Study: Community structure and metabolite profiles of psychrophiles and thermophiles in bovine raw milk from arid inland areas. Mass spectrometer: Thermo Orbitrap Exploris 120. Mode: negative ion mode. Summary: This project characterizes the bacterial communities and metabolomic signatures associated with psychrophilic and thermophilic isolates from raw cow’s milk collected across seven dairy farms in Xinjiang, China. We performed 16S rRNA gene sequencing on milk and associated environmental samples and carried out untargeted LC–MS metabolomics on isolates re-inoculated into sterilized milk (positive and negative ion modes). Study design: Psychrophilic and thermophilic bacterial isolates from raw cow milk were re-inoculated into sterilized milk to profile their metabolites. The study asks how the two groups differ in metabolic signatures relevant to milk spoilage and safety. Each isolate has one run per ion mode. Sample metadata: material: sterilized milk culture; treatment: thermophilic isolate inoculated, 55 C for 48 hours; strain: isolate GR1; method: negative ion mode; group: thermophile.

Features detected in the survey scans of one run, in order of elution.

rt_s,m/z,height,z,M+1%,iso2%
362,396.2218,1.7e5,1,27,-
362,419.2349,7.4e4,-,-,-
362,747.4244,4.8e4,-,-,-
362,707.1505,2.9e4,-,-,-
363,237.9170,3.8e4,-,-,-
363,734.6094,3.7e4,-,-,-
363,789.5492,3.1e4,-,-,-
363,482.2310,2.6e4,-,-,-
363,586.3038,7.5e4,-,-,-
363,325.0189,4.4e4,-,-,-
363,743.5462,4.3e4,-,-,-
363,829.5802,3.3e4,-,-,-
363,749.5871,2.4e4,-,-,-
363,857.6198,2.3e4,-,-,-
363,615.1438,7.4e4,-,-,-
363,740.5252,4.1e4,-,-,-
363,603.1417,3.3e4,-,-,-
363,848.5979,2.8e4,-,-,-
363,698.5958,2.4e4,-,-,-
364,329.1385,1.2e5,-,-,-
364,293.1617,1.2e5,-,-,-
364,356.1576,4.5e4,-,-,-
364,850.6032,2.9e4,-,-,-
364,756.5940,2.7e4,-,-,-
364,112.9554,2.5e4,-,-,-
364,386.9701,2.3e4,-,-,-
364,534.1166,1.1e5,-,-,-
364,331.1355,4.3e4,-,-,-
364,327.2548,3.5e4,-,-,-
364,716.1590,3.2e4,-,-,-
364,938.7191,2.9e4,-,-,-
364,497.0993,2.7e4,-,-,-
364,466.0289,2.4e4,-,-,-
364,256.0746,2.2e4,-,-,-
364,931.0857,7.0e4,-,-,-
364,563.0671,3.7e4,-,-,-
364,775.0649,3.1e4,-,-,-
364,882.6246,2.8e4,-,-,-
364,821.1309,2.6e4,-,-,-
364,573.2093,2.1e5,1,43,-
364,831.1609,1.6e5,1,27,-
364,935.3897,1.5e5,1,75,35
364,671.4292,5.7e4,-,-,-
364,561.3268,4.1e4,-,-,-
364,953.3991,4.1e4,-,-,-
364,270.2160,3.6e4,-,-,-
364,503.0560,3.1e4,-,-,-
364,271.1206,2.5e4,-,-,-
365,297.0478,1.9e5,1,24,-
365,720.1255,7.5e4,-,-,-
365,848.1503,6.2e4,-,-,-
365,521.3704,4.3e4,-,-,-
365,408.2972,2.7e4,-,-,-
365,700.6106,2.4e4,-,-,-
365,283.1919,5.3e4,-,-,-
365,693.1056,4.4e4,-,-,-
365,607.1284,3.9e4,-,-,-
365,767.5448,3.7e4,-,-,-
365,905.5422,3.7e4,-,-,-
365,648.4707,2.8e4,-,-,-
365,249.1501,4.7e4,-,-,-
365,689.0878,4.1e4,-,-,-
365,565.3970,3.6e4,-,-,-
366,783.3719,1.9e5,1,43,28
366,533.2290,3.7e4,-,-,-
366,332.2815,2.3e5,-,-,-
366,267.1971,1.3e5,-,-,-
366,481.1579,1.0e5,-,-,-
366,353.2160,7.7e4,-,-,-
366,634.1472,6.6e4,1,57,-
366,843.3386,5.7e4,1,79,-
366,609.4253,3.6e4,-,-,-
366,476.1426,3.3e4,-,-,-
366,121.9999,3.0e4,-,-,-
366,937.4481,2.5e4,-,-,-
366,512.0750,1.8e5,1,36,79
366,675.4958,4.1e4,-,-,-
366,545.0786,3.8e4,-,-,-
366,331.2052,3.7e4,-,-,-
366,744.6380,3.6e4,-,-,-
366,415.3223,3.1e4,-,-,-
366,221.1551,3.1e4,-,-,-
366,487.2975,3.0e4,-,-,-
366,173.0412,2.7e4,-,-,-
366,814.5607,2.4e4,-,-,-
366,725.1609,2.4e4,-,-,-
366,535.3066,1.2e5,1,32,49
366,469.1087,1.2e5,-,-,-
366,821.6330,4.1e4,-,-,-
366,500.2796,4.0e4,-,-,-
366,377.2418,3.9e4,-,-,-
366,413.1978,3.7e4,-,-,-
366,617.2663,3.6e4,-,-,-
366,395.1539,3.1e4,-,-,-
366,114.0564,2.6e4,-,-,-
367,562.3280,1.2e5,1,35,-
367,333.2848,5.9e4,-,-,-
367,667.1541,5.2e4,-,-,-
367,532.1322,4.5e4,-,-,-
367,676.4961,3.3e4,-,-,-
